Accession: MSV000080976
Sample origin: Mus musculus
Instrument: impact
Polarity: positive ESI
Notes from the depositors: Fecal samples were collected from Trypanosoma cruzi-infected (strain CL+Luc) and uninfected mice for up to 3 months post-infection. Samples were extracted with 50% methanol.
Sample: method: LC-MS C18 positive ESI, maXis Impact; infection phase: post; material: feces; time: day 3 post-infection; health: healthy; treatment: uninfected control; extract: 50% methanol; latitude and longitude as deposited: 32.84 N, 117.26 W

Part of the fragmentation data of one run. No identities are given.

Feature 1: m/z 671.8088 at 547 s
87.048; 70
89.064; 49
99.085; 51
115.079; 71
117.095; 180
133.090; 152
157.127; 47
175.137; 94
177.116; 59
233.178; 58
349.189; 47
389.241; 50
419.266; 53
440.275; 48
521.334; 46
636.202; 51
668.409; 50
668.765; 999
669.101; 969
669.434; 760
669.771; 274
670.107; 136

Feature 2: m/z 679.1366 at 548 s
87.049; 495
89.064; 475
99.085; 736
115.078; 517
117.095; 999
133.091; 844
157.125; 495
175.135; 607
177.117; 523
233.177; 318
313.201; 357
447.288; 374
505.336; 366
624.088; 417
625.382; 326
675.938; 318
676.091; 373
676.185; 340
676.428; 681
676.686; 400
676.764; 455
677.442; 326

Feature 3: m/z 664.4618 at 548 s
87.049; 362
89.065; 407
99.085; 346
115.077; 326
117.096; 999
133.089; 764
157.128; 455
175.136; 606
177.116; 283
233.179; 356
305.160; 350
331.211; 264
363.197; 291
389.251; 287
405.248; 359
447.287; 331
505.331; 378
609.405; 283
661.416; 506
661.750; 434
662.081; 425
662.424; 337

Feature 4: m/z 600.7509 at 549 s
87.049; 522
99.084; 447
115.079; 685
117.095; 913
175.135; 622
233.177; 524
305.159; 416
313.204; 344
331.211; 369
349.185; 494
363.201; 480
367.228; 400
371.248; 438
389.254; 999
407.227; 380
447.294; 924
483.314; 447
505.342; 497
523.313; 388
541.340; 339
563.378; 386
598.401; 413

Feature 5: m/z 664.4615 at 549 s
87.048; 599
89.064; 435
99.085; 637
115.079; 554
117.095; 999
133.089; 623
151.089; 338
157.126; 520
175.138; 553
177.115; 429
389.252; 604
447.292; 456
481.261; 358
505.340; 372
539.302; 352
563.380; 363
609.419; 426
609.748; 566
661.428; 517
661.756; 564
662.083; 439
662.432; 466

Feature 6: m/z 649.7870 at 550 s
87.050; 556
89.064; 242
99.083; 412
108.089; 248
115.079; 537
117.095; 999
133.090; 759
157.124; 384
175.136; 731
177.116; 288
233.179; 321
389.251; 353
418.235; 270
435.257; 252
447.267; 317
447.288; 480
476.283; 224
505.337; 320
537.327; 236
646.740; 392
647.073; 562
647.412; 410

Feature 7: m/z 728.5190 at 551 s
81.036; 151
87.049; 324
89.063; 151
99.085; 339
108.091; 398
115.080; 315
117.095; 999
133.091; 169
157.125; 306
175.137; 611
177.116; 156
186.128; 233
233.177; 343
331.208; 180
389.251; 470
447.295; 422
448.297; 175
505.333; 402
563.376; 329
621.413; 332
622.424; 143
679.462; 338

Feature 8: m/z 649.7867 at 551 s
87.050; 408
89.065; 575
99.084; 519
108.090; 272
115.080; 479
117.095; 999
133.090; 997
157.125; 406
175.136; 906
177.116; 304
389.252; 435
417.271; 243
435.262; 270
437.236; 324
447.295; 530
505.330; 409
507.315; 250
563.384; 375
621.410; 251
646.743; 490
647.077; 340
647.414; 558

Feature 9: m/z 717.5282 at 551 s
99.086; 270
115.079; 213
117.095; 904
133.090; 209
157.107; 323
157.126; 348
175.137; 709
186.127; 233
233.179; 434
313.199; 304
331.212; 348
389.253; 879
390.256; 256
447.295; 999
448.298; 253
505.336; 675
506.340; 231
563.376; 671
621.420; 534
622.420; 239
664.438; 293
679.461; 533

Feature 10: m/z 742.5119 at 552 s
87.048; 444
99.085; 474
115.080; 380
117.096; 999
133.090; 655
144.083; 637
175.137; 853
233.178; 511
375.239; 420
380.249; 458
389.252; 738
409.271; 457
438.289; 394
438.795; 447
447.289; 772
467.309; 499
496.331; 386
505.338; 635
563.378; 645
665.442; 383
737.508; 529
740.491; 494

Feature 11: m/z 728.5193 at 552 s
87.049; 369
89.065; 256
99.085; 459
108.091; 308
115.079; 358
117.095; 999
133.090; 473
157.127; 370
175.137; 671
186.128; 327
233.177; 319
331.211; 278
389.250; 489
447.295; 760
448.297; 244
505.334; 623
563.376; 503
564.381; 226
621.415; 458
622.425; 234
679.463; 526
726.798; 247

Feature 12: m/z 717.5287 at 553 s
99.085; 291
115.079; 249
117.095; 886
133.090; 238
157.108; 322
157.126; 300
175.137; 686
233.178; 312
313.200; 297
331.213; 330
389.253; 859
447.294; 999
448.297; 268
505.336; 847
506.338; 316
563.379; 740
621.418; 692
664.439; 235
679.462; 457
680.464; 241
713.804; 350
714.138; 376

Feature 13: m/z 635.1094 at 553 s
87.049; 372
99.085; 237
108.092; 210
115.080; 172
117.096; 504
133.091; 408
157.127; 313
175.136; 316
177.116; 197
331.209; 148
389.256; 162
393.212; 223
447.293; 283
505.338; 175
563.378; 146
631.907; 494
632.162; 999
632.409; 843
632.663; 381
632.734; 164
632.912; 171
633.155; 191

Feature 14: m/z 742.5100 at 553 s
87.048; 470
99.085; 773
115.080; 497
117.096; 749
133.090; 552
157.127; 761
175.135; 999
233.179; 577
389.251; 524
409.269; 577
438.292; 478
438.793; 586
447.286; 642
467.310; 831
496.336; 511
505.336; 545
563.371; 489
679.458; 684
682.794; 505
688.123; 477
727.479; 524
737.504; 591

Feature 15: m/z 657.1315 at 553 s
87.050; 218
115.081; 237
117.095; 680
133.091; 451
157.125; 348
175.137; 490
186.129; 202
389.253; 439
447.295; 520
462.283; 242
505.339; 370
563.374; 264
621.418; 223
634.754; 451
635.097; 410
635.424; 325
653.920; 220
654.089; 763
654.169; 208
654.422; 999
654.763; 635
655.088; 356

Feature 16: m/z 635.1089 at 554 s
87.049; 266
99.084; 294
108.091; 194
115.079; 242
117.095; 657
133.089; 210
157.126; 199
175.135; 564
233.175; 283
389.252; 274
447.293; 393
505.335; 315
563.376; 282
567.337; 216
621.418; 187
625.377; 304
631.904; 618
632.065; 205
632.158; 999
632.409; 748
632.657; 374
633.154; 326

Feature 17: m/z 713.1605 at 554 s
89.065; 293
99.086; 436
115.079; 466
117.095; 999
133.089; 517
157.126; 364
175.137; 665
177.117; 287
186.126; 217
233.178; 328
313.200; 227
389.251; 611
447.291; 547
505.335; 606
563.378; 489
621.417; 345
653.775; 275
679.462; 287
710.118; 270
710.450; 226
710.787; 253
711.442; 280

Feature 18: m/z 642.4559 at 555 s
117.095; 547
133.089; 325
157.126; 275
175.135; 366
233.177; 224
371.240; 209
389.252; 424
393.212; 284
411.250; 221
440.271; 283
447.297; 498
498.311; 201
505.334; 438
563.375; 319
620.076; 285
620.410; 295
621.420; 212
625.379; 223
639.413; 842
639.749; 999
640.082; 610
640.421; 381

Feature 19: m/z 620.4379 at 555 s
89.063; 149
99.085; 234
115.080; 204
117.096; 510
133.090; 185
157.126; 140
175.137; 388
177.118; 145
233.181; 242
349.189; 213
389.252; 169
393.970; 206
447.295; 236
465.268; 186
475.997; 156
477.990; 354
505.335; 167
523.312; 185
540.007; 999
558.017; 277
581.350; 165
618.068; 148

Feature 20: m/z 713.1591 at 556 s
87.049; 380
89.065; 362
99.086; 507
115.080; 355
117.095; 999
133.090; 531
157.126; 358
175.137; 668
177.115; 324
233.176; 341
389.252; 541
447.295; 677
490.316; 285
505.333; 566
563.378; 435
621.417; 309
653.436; 343
653.781; 424
679.457; 327
698.127; 289
710.790; 296
711.425; 323

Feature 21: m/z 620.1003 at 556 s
87.049; 344
99.085; 319
115.079; 246
117.096; 621
133.090; 280
157.126; 308
175.137; 273
233.178; 240
313.201; 236
349.184; 315
371.245; 263
389.254; 392
447.294; 475
465.269; 276
475.995; 213
477.990; 372
505.337; 375
523.313; 264
540.008; 999
558.016; 390
563.376; 270
581.351; 327

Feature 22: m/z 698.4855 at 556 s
87.048; 234
89.064; 221
99.085; 425
115.079; 235
117.095; 694
133.089; 485
175.136; 311
177.117; 194
233.178; 260
393.212; 197
447.292; 202
639.398; 232
667.426; 171
681.437; 171
695.448; 483
695.775; 472
695.971; 496
696.112; 196
696.219; 999
696.469; 616
696.728; 424
696.966; 219

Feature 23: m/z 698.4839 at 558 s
89.065; 377
99.084; 259
117.095; 663
133.091; 339
157.127; 309
175.136; 565
177.116; 302
349.183; 324
389.254; 308
393.211; 241
419.267; 233
505.328; 240
683.438; 273
695.448; 412
695.728; 350
695.765; 343
695.972; 714
696.104; 322
696.223; 999
696.469; 999
696.721; 524
696.969; 239

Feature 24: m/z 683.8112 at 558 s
87.049; 788
89.065; 405
99.086; 362
108.089; 325
115.079; 398
117.094; 999
133.090; 798
157.127; 337
175.136; 697
233.177; 369
389.254; 365
447.288; 397
449.275; 327
507.315; 335
563.373; 358
653.409; 336
667.427; 330
680.768; 496
681.096; 594
681.441; 666
681.707; 338
682.096; 338

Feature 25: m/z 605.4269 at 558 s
87.049; 437
89.063; 316
99.085; 495
108.089; 326
115.080; 618
117.096; 999
133.090; 561
157.128; 743
175.137; 490
233.177; 341
305.159; 558
319.179; 306
331.211; 360
363.199; 498
389.252; 708
447.292; 705
479.285; 376
505.338; 628
537.325; 651
563.377; 383
595.369; 502
603.401; 589

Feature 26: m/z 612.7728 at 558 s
89.064; 161
99.085; 249
117.094; 333
133.092; 137
175.135; 246
233.177; 162
305.161; 133
313.203; 151
389.252; 286
425.269; 150
447.294; 375
454.284; 174
483.304; 156
505.332; 205
512.323; 141
609.895; 378
610.063; 728
610.143; 495
610.396; 999
610.645; 300
610.733; 374
611.065; 172

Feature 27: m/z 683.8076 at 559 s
87.048; 299
89.065; 497
99.085; 618
115.079; 486
117.094; 999
133.090; 914
157.126; 648
175.136; 769
177.116; 462
233.180; 351
389.248; 372
439.277; 316
461.293; 355
505.333; 427
629.099; 338
637.409; 308
680.444; 335
680.766; 727
681.101; 669
681.440; 877
681.765; 344
682.096; 387

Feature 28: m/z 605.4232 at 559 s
87.049; 681
89.065; 619
99.084; 411
108.089; 393
115.079; 534
117.096; 999
133.092; 356
157.127; 616
175.137; 763
177.117; 371
305.159; 433
363.200; 563
389.254; 967
421.243; 440
432.274; 423
447.293; 960
479.282; 604
505.338; 705
537.323; 856
563.379; 763
595.365; 547
603.391; 452

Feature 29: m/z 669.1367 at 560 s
87.050; 592
89.064; 480
99.085; 468
108.090; 417
115.080; 645
117.094; 999
133.089; 595
137.112; 404
157.126; 552
175.138; 832
389.253; 342
447.266; 378
449.272; 368
505.332; 475
537.329; 382
563.373; 476
621.415; 340
666.090; 627
666.428; 889
666.752; 576
667.086; 365
667.417; 619

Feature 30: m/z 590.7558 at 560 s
87.049; 556
99.085; 417
108.090; 601
117.095; 820
133.089; 283
157.126; 335
175.134; 677
233.179; 463
319.173; 412
377.215; 372
389.255; 550
391.236; 283
435.261; 365
447.291; 616
493.299; 410
505.336; 412
551.348; 357
563.377; 434
587.879; 598
588.132; 999
588.387; 891
588.629; 495

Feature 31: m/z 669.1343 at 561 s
87.048; 431
89.064; 464
99.085; 591
108.092; 293
115.079; 544
117.094; 999
133.088; 665
157.126; 461
175.136; 876
177.116; 339
233.177; 374
371.242; 305
389.242; 323
391.235; 340
447.298; 343
477.303; 331
505.333; 342
595.368; 294
666.086; 810
666.422; 727
666.764; 402
667.086; 300

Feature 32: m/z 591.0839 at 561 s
87.049; 631
115.079; 452
117.096; 933
133.089; 351
157.124; 379
175.137; 774
177.117; 435
319.175; 405
331.215; 399
377.219; 437
389.253; 999
435.260; 457
447.292; 723
493.301; 471
505.334; 632
551.349; 329
563.378; 338
587.876; 514
588.131; 668
588.383; 655
588.631; 410
589.394; 372

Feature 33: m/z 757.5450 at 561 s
87.049; 277
99.085; 305
108.089; 249
115.080; 351
117.095; 999
133.090; 371
157.127; 419
175.137; 652
233.176; 460
389.252; 453
447.292; 445
505.335; 348
563.375; 344
621.418; 337
679.466; 245
698.132; 313
698.462; 545
698.793; 235
699.128; 203
737.509; 223
754.500; 212
754.754; 198

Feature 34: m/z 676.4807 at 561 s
87.048; 130
89.065; 150
99.085; 124
108.091; 139
115.079; 183
117.095; 413
133.090; 269
157.126; 151
175.136; 260
433.270; 145
447.294; 232
491.300; 124
505.342; 138
563.375; 126
654.102; 154
654.434; 165
654.765; 129
673.439; 999
673.771; 944
674.104; 675
674.444; 430
674.773; 132

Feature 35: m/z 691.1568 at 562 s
99.086; 275
117.095; 904
133.092; 384
157.126; 250
175.136; 500
389.251; 342
426.253; 437
447.294; 490
505.335; 474
513.320; 245
563.377; 269
621.422; 434
655.389; 312
668.776; 616
669.110; 748
669.450; 477
688.114; 999
688.445; 747
688.775; 476
689.113; 387
689.455; 248
689.518; 458

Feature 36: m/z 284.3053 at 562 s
70.071; 235
83.091; 358
84.087; 610
85.108; 210
97.105; 200
98.100; 233
238.252; 237
266.289; 999

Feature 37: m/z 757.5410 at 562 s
87.049; 232
99.085; 286
115.080; 440
117.095; 999
133.089; 291
157.110; 323
157.125; 433
175.137; 778
177.115; 234
186.128; 390
233.177; 301
389.252; 497
447.293; 608
505.333; 600
563.376; 549
621.422; 478
679.463; 400
680.467; 214
698.127; 323
698.462; 456
698.798; 268
737.502; 381

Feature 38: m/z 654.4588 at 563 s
81.036; 238
87.048; 276
89.065; 420
99.085; 419
108.090; 309
115.079; 532
117.095; 999
133.090; 696
157.127; 439
175.136; 615
177.118; 479
233.178; 460
333.187; 244
349.186; 309
389.253; 445
391.231; 425
447.292; 507
505.332; 556
637.421; 261
651.410; 662
651.751; 450
652.428; 347

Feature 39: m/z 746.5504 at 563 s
99.085; 106
117.095; 501
133.089; 92
157.107; 125
157.126; 145
175.137; 308
186.127; 124
233.178; 156
313.200; 123
331.213; 138
389.253; 381
447.293; 425
448.299; 109
505.336; 447
506.340; 96
563.378; 332
621.420; 363
622.423; 114
679.462; 246
680.464; 118
737.501; 207
744.845; 999

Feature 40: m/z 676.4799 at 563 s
99.086; 343
115.081; 316
117.096; 865
133.090; 480
175.137; 598
389.252; 471
433.269; 362
437.234; 410
447.293; 556
462.284; 312
491.307; 377
505.335; 528
520.329; 327
563.382; 493
621.420; 413
654.103; 715
654.439; 649
654.772; 356
673.435; 999
673.771; 739
674.101; 959
674.440; 523

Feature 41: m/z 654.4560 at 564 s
87.049; 452
89.065; 281
99.085; 342
108.088; 323
115.079; 644
117.095; 999
133.090; 687
157.126; 443
175.135; 549
349.186; 324
389.252; 347
393.211; 262
433.281; 247
447.292; 381
505.334; 386
563.376; 459
567.342; 352
621.421; 480
625.373; 411
639.397; 301
651.416; 266
651.740; 268

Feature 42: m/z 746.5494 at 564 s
99.085; 89
115.079; 108
117.095; 309
157.108; 91
157.125; 114
175.137; 280
186.127; 82
233.179; 137
313.202; 91
331.212; 137
389.253; 344
447.294; 386
448.296; 92
505.336; 324
506.340; 82
563.379; 266
621.418; 246
622.423; 84
679.461; 214
680.465; 77
737.503; 176
744.846; 999

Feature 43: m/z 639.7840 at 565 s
87.048; 552
89.064; 282
99.085; 341
108.090; 475
115.081; 411
117.095; 999
133.091; 396
157.126; 495
175.138; 605
233.178; 556
389.250; 284
447.295; 316
449.276; 264
465.268; 308
505.340; 286
621.416; 268
636.411; 375
637.071; 302
637.416; 799
637.683; 894
637.932; 907
638.179; 485

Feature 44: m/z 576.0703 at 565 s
87.048; 465
89.065; 335
99.084; 359
108.091; 456
115.078; 359
117.096; 999
157.126; 407
175.136; 531
233.179; 281
313.204; 417
331.210; 561
389.254; 724
391.232; 402
447.295; 631
449.276; 555
505.334; 848
521.326; 335
563.380; 561
565.360; 344
573.350; 293
573.407; 646
574.407; 296

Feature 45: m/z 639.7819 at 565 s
87.049; 344
89.064; 231
99.085; 333
108.090; 263
115.078; 365
117.095; 764
133.090; 400
157.126; 428
175.136; 664
233.179; 362
349.185; 243
389.249; 345
407.227; 274
447.295; 330
523.310; 258
563.374; 266
581.350; 268
636.413; 300
637.428; 743
637.682; 999
637.932; 720
638.185; 378

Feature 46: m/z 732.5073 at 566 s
87.049; 652
99.085; 584
108.090; 584
115.079; 547
117.095; 999
133.090; 390
137.111; 378
157.127; 853
175.137; 982
177.117; 362
233.178; 504
389.247; 285
447.291; 336
467.311; 227
505.335; 295
673.126; 227
678.438; 270
717.477; 251
729.000; 551
729.242; 228
729.492; 715
729.800; 244

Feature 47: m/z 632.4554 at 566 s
87.048; 196
89.064; 106
99.087; 161
108.091; 105
117.095; 442
133.090; 208
157.127; 123
175.137; 220
233.178; 147
331.214; 95
371.247; 94
389.253; 172
417.261; 88
421.244; 89
447.296; 148
505.334; 126
563.374; 89
629.409; 797
629.747; 999
630.080; 569
630.414; 354
630.744; 153

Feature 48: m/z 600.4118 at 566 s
87.050; 341
99.085; 254
103.042; 241
108.091; 302
115.080; 510
117.095; 999
133.091; 311
157.105; 172
157.125; 215
175.135; 360
233.179; 187
261.135; 195
313.202; 384
331.212; 304
371.237; 184
377.213; 215
389.255; 651
447.296; 613
477.273; 263
505.339; 237
563.387; 217
580.723; 193

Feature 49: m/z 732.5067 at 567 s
87.049; 405
89.065; 201
99.083; 372
108.091; 763
115.080; 637
117.095; 999
133.090; 329
157.126; 604
166.132; 251
175.137; 902
177.116; 283
233.177; 346
389.252; 197
447.295; 315
505.338; 210
563.374; 342
621.420; 267
678.448; 279
717.477; 315
728.996; 377
729.234; 224
729.493; 473

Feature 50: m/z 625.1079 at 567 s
87.049; 35
99.084; 29
108.091; 28
115.079; 28
117.095; 80
133.089; 30
157.126; 26
175.137; 60
233.178; 25
389.252; 41
421.246; 34
447.293; 36
455.987; 24
477.991; 32
479.284; 28
505.332; 31
537.323; 23
540.006; 74
558.018; 39
621.425; 29
622.030; 999
623.031; 161

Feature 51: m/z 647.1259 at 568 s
99.085; 328
117.095; 999
133.090; 309
175.137; 523
233.179; 343
313.201; 358
331.211; 421
349.187; 481
389.251; 691
418.254; 390
447.290; 879
505.327; 512
563.371; 445
581.360; 326
621.414; 397
624.751; 393
625.084; 376
639.392; 331
644.088; 710
644.417; 860
644.749; 548
645.085; 310

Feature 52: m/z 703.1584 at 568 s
87.049; 354
89.065; 496
99.085; 495
108.090; 391
115.081; 733
117.096; 999
133.089; 609
144.081; 440
157.127; 793
175.136; 627
177.117; 571
233.178; 450
349.186; 375
389.248; 427
391.228; 325
505.321; 391
581.350; 332
609.383; 325
681.443; 325
683.443; 346
700.444; 823
700.780; 566

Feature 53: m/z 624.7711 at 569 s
87.049; 31
99.085; 37
108.090; 30
115.080; 42
117.096; 71
133.090; 31
157.125; 29
175.137; 64
233.178; 28
363.200; 35
389.254; 42
447.294; 47
477.991; 36
479.286; 35
505.338; 43
537.323; 29
540.006; 95
558.019; 42
595.369; 28
621.418; 41
622.030; 999
623.033; 155

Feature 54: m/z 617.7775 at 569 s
87.049; 210
89.064; 213
99.085; 282
117.095; 581
133.090; 293
157.125; 232
175.137; 411
233.178; 273
319.175; 231
389.252; 395
403.247; 239
432.271; 260
433.280; 234
447.294; 402
505.335; 256
540.007; 320
563.378; 213
614.401; 324
614.735; 999
615.069; 803
615.401; 602
615.740; 309

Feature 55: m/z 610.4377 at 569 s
87.048; 463
99.085; 347
108.091; 276
115.079; 388
117.095; 999
133.090; 436
137.110; 238
157.127; 546
175.138; 511
233.178; 258
313.203; 309
319.178; 240
377.217; 423
389.255; 482
435.257; 402
447.296; 493
449.275; 239
491.321; 236
493.299; 375
505.338; 325
551.341; 318
563.383; 232

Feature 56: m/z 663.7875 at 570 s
87.050; 202
99.085; 362
108.090; 320
115.079; 236
117.095; 999
157.106; 220
157.126; 287
175.138; 586
233.178; 268
313.200; 255
389.252; 419
447.297; 528
469.289; 216
505.338; 378
563.376; 284
610.074; 239
621.419; 295
639.425; 603
639.762; 434
640.090; 407
660.201; 253
661.449; 560

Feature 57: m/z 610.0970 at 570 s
87.049; 466
89.064; 376
99.085; 623
108.091; 757
115.079; 332
117.095; 999
133.090; 438
157.125; 469
175.137; 559
177.118; 316
233.179; 308
313.201; 330
319.176; 342
331.212; 316
377.218; 541
389.254; 616
435.259; 702
447.293; 742
493.299; 444
505.333; 519
551.342; 535
563.374; 433

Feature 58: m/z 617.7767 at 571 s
115.080; 333
117.095; 999
133.091; 262
175.137; 495
313.201; 269
319.175; 282
331.210; 385
374.232; 340
377.219; 410
389.252; 678
403.250; 351
432.269; 316
447.292; 671
461.291; 433
477.988; 297
493.302; 290
505.335; 427
540.003; 342
614.735; 930
615.067; 933
615.408; 490
615.738; 426

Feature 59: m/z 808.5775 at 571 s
99.085; 484
115.080; 365
117.095; 999
157.128; 406
175.137; 582
186.128; 269
233.178; 400
389.255; 342
447.293; 470
491.319; 269
505.336; 450
549.358; 313
563.378; 350
607.401; 291
621.419; 262
665.444; 390
679.460; 297
723.486; 262
804.856; 276
805.194; 531
805.523; 431
805.861; 387

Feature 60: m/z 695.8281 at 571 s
87.049; 193
99.085; 171
117.095; 469
133.089; 209
157.125; 161
175.137; 341
177.115; 153
389.254; 141
447.288; 200
520.323; 143
639.422; 171
639.764; 205
673.443; 151
673.781; 160
674.114; 225
692.782; 999
693.120; 990
693.452; 757
693.787; 502
693.947; 171
694.121; 206
694.193; 181
